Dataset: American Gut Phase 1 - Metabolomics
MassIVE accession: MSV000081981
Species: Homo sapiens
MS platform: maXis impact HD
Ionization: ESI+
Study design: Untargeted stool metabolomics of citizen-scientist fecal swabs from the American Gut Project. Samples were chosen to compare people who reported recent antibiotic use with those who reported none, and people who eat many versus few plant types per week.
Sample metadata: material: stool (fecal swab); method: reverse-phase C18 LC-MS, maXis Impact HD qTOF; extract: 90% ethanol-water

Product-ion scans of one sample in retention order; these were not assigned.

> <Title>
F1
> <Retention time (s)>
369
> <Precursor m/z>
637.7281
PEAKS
637.7210 100; 133.0877 87; 89.0614 79; 177.1114 70
636.0752 49; 291.2290 37; 247.2089 34; 632.0504 33
210.1171 29; 144.0766 28; 630.3998 25; 127.1493 25
630.7299 23; 407.2029 21

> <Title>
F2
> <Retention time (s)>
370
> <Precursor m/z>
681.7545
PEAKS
680.1001 100; 89.0597 94; 133.0875 93; 681.7513 73
177.1120 65; 247.2056 41; 87.0458 32; 676.4163 32
221.1385 29; 674.7562 25; 679.1183 24; 166.0926 24
363.1787 24; 291.2317 23

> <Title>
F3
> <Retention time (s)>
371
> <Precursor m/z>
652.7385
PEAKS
652.7359 100; 133.0861 71; 650.7513 48; 651.0870 48
89.0623 48; 177.1124 35; 247.2027 33; 221.1371 25
647.0645 24; 291.2292 22; 451.2277 21; 121.0637 20
645.7444 19; 85.1021 17

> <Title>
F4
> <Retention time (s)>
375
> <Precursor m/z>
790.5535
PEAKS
227.2007 100; 790.5526 59; 133.0867 16; 228.2041 14
789.0218 13; 89.0609 12; 788.5206 11; 177.1133 10
773.5202 6; 247.2045 4; 124.0808 3; 221.1371 3
780.5066 3; 291.2318 2

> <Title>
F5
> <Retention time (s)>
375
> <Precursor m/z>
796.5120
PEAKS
796.5109 100; 793.4786 27; 793.9782 22; 794.4847 10
89.0615 4; 133.0867 4; 794.9863 4; 227.2021 4
595.3307 3; 792.5529 3; 177.1127 2; 228.2030 2
792.4960 1

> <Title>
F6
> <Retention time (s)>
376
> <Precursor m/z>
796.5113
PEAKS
796.5116 100; 793.9803 10; 793.4789 10; 794.4795 5
792.5587 4; 133.0865 2; 227.1998 2; 595.3302 2
794.9808 2; 793.5602 2; 228.2060 1

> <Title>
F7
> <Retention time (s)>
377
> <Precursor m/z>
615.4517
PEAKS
227.2010 100; 615.4515 17; 228.2037 16; 597.4209 15
133.0867 7; 89.0609 7; 598.4244 5; 177.1127 3

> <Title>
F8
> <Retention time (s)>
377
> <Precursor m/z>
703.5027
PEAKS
227.2006 100; 703.5031 23; 228.2042 14; 685.4750 10
133.0865 8; 89.0612 6; 686.4807 4; 177.1127 3

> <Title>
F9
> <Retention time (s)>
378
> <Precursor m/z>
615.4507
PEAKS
227.2008 100; 615.4511 22; 597.4219 21; 228.2041 13
598.4235 7; 133.0869 6; 89.0610 6; 177.1121 4

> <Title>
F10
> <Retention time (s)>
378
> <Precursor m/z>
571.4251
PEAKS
227.2008 100; 553.3946 17; 228.2039 15; 571.4239 10
133.0866 6; 554.3978 5; 89.0611 5; 177.1129 3

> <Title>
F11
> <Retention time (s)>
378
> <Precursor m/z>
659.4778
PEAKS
227.2010 100; 659.4772 16; 228.2039 14; 641.4485 10
89.0612 7; 133.0870 6; 642.4544 3; 177.1104 3

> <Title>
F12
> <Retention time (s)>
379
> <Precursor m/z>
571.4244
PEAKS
227.2007 100; 553.3948 18; 228.2042 15; 571.4238 10
554.3984 6; 133.0865 5; 89.0612 5; 177.1126 3
229.2080 2

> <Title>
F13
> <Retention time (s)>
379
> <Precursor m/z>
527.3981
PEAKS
227.2008 100; 509.3699 16; 228.2043 15; 527.3992 5
510.3705 5; 133.0864 4; 89.0615 4

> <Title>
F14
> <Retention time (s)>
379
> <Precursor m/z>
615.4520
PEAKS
227.2008 100; 615.4504 17; 228.2042 17; 597.4207 16
133.0862 9; 598.4243 7; 89.0611 6; 177.1126 4

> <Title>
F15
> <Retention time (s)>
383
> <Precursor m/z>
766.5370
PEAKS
766.5301 100; 291.2308 24; 177.1137 20; 133.0847 19
247.2048 18; 763.5074 12; 89.0608 11; 764.4226 11
763.4261 10; 750.5005 9; 273.2238 8; 121.0627 8
292.2309 8; 85.1025 8

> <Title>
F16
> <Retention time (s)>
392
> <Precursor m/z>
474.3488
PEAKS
474.3526 100; 363.1725 66; 117.0934 64; 175.1334 47
307.1118 33; 125.1324 31; 419.2278 31; 233.1739 29
204.1590 22; 251.0534 22; 110.0416 19; 459.2725 17
252.0560 17; 115.0714 14

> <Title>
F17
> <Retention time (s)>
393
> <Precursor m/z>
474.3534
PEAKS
117.0941 100; 419.2317 71; 175.1336 42; 353.2693 39
233.2242 34; 251.0453 34; 118.0931 32; 172.1297 30
420.2349 30; 330.1533 27; 153.0424 26; 308.1157 25
313.2107 25; 427.3288 25

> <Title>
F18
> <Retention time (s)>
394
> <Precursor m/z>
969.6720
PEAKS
969.6732 100; 967.4665 12; 965.7367 5; 175.1302 5
546.8237 4; 942.7881 4; 787.3844 4; 297.2150 4
771.5087 3; 958.4639 3; 455.3497 3; 966.7137 3
965.4644 3; 305.2323 3

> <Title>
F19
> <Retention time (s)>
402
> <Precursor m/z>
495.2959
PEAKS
495.2964 100; 435.2708 20; 436.2803 7; 493.2848 6
375.2570 5; 305.2563 4; 325.2595 4; 97.1057 4
492.9775 4; 177.1628 4; 287.1516 4; 493.3222 4
85.1032 3; 339.2107 3

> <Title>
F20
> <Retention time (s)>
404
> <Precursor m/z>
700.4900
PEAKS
700.4893 100; 227.2020 69; 698.3802 34; 697.3839 32
697.4384 29; 89.0613 28; 87.0464 18; 131.0711 16
177.1294 15; 113.0529 15; 175.1000 14; 577.3214 14
637.3474 13; 667.0057 13

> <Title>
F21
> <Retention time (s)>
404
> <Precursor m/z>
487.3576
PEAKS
487.3647 100; 233.2259 11; 426.2837 10; 136.1139 9
151.1501 8; 353.2693 7; 233.2044 7; 471.3441 7
86.0959 7; 461.9656 6; 244.9906 6; 208.0974 6
337.9001 6; 137.0917 5

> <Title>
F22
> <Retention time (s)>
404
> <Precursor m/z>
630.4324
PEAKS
630.4371 100; 628.7155 24; 628.4069 21; 261.2126 20
504.8458 18; 280.1689 17; 277.2144 16; 369.2963 15
441.4749 15; 219.1069 14; 334.2576 14; 97.1017 14
121.0988 14; 177.1282 14

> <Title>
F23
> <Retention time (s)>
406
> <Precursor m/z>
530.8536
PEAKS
255.2307 100; 496.3278 21; 522.3558 21; 530.8539 21
133.0870 20; 256.2419 17; 528.5438 15; 125.0995 13
85.1115 12; 254.1432 12; 255.1999 12; 273.1963 12
103.0793 12; 232.1299 12

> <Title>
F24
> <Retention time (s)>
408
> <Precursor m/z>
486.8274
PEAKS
255.2307 100; 256.2379 19; 89.0591 11; 478.8167 10
163.1493 8; 484.3236 7; 315.2159 6; 153.0797 5
90.0690 5; 121.0645 5; 373.2195 5; 486.8275 5
472.0377 4; 164.9350 4

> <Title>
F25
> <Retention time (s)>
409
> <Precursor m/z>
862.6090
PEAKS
255.2321 100; 862.6119 54; 256.2362 12; 133.0880 9
639.3638 5; 177.1099 5; 89.0580 3; 859.5326 3
845.5870 2; 175.0958 2; 845.6423 2; 257.2398 2

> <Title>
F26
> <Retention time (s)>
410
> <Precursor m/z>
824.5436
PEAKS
824.5430 100; 255.2303 2; 595.3235 2; 256.2361 2
820.5806 2

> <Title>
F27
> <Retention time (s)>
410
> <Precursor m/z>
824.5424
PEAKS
824.5431 100; 256.2380 3; 255.2300 3; 820.5768 2
595.3344 1

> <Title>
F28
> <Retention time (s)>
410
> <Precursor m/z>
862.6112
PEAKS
255.2318 100; 862.6072 46; 256.2360 11; 133.0885 6
89.0608 6; 845.5844 6; 805.4930 3; 177.1188 3
167.0882 2; 90.0885 2; 134.0902 2; 860.5036 2
639.3773 2

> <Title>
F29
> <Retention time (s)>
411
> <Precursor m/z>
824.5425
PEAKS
824.5436 100; 595.3335 4; 256.2341 3; 255.2346 2
820.5999 1

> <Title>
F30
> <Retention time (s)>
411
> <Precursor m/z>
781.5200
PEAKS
779.5128 100; 781.5195 11
